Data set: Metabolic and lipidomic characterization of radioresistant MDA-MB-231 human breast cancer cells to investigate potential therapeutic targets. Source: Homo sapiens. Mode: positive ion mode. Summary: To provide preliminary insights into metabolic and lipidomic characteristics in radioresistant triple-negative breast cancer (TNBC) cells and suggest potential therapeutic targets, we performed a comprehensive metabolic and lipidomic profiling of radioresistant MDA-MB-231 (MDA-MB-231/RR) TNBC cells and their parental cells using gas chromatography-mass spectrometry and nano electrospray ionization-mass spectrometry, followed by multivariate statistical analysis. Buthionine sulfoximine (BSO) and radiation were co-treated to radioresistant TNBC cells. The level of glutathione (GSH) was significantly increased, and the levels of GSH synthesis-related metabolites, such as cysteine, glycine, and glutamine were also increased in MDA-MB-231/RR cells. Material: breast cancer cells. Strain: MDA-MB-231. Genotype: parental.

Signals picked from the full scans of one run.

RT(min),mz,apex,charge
1.31,734.8,2.2e4,-
1.31,627.4,1.8e4,-
1.32,894.9,1.9e4,-
1.32,627.9,1.8e4,-
1.32,1020.7,1.6e4,-
1.32,825.3,1.5e4,-
1.32,816.4,2.3e4,-
1.32,607.8,2.1e4,-
1.32,1014.3,2.0e4,-
1.32,784.0,2.0e4,-
1.32,750.5,1.6e4,-
1.32,812.5,1.5e4,-
1.32,822.5,1.9e4,-
1.32,806.6,1.8e4,-
1.32,783.2,1.8e4,-
1.32,598.5,1.5e4,-
1.32,677.2,1.5e4,1
1.32,1039.3,1.5e4,1
1.32,1039.9,1.4e4,-
1.32,734.5,3.1e4,-
1.32,1009.3,3.0e4,-
1.32,1025.9,2.7e4,-
1.32,783.7,1.9e4,-
1.32,596.4,1.8e4,-
1.32,842.8,1.6e4,-
1.32,831.1,1.5e4,-
1.32,612.1,2.4e4,-
1.32,832.9,2.2e4,-
1.32,895.6,2.2e4,-
1.32,720.9,1.9e4,-
1.32,747.6,1.9e4,-
1.32,824.3,1.8e4,-
1.32,730.5,1.6e4,-
1.32,1037.7,1.6e4,-
1.32,1072.0,1.6e4,-
1.32,836.3,1.5e4,-
1.32,1033.9,1.4e4,-
1.33,808.5,2.2e4,-
1.33,835.0,1.8e4,-
1.33,624.0,1.7e4,-
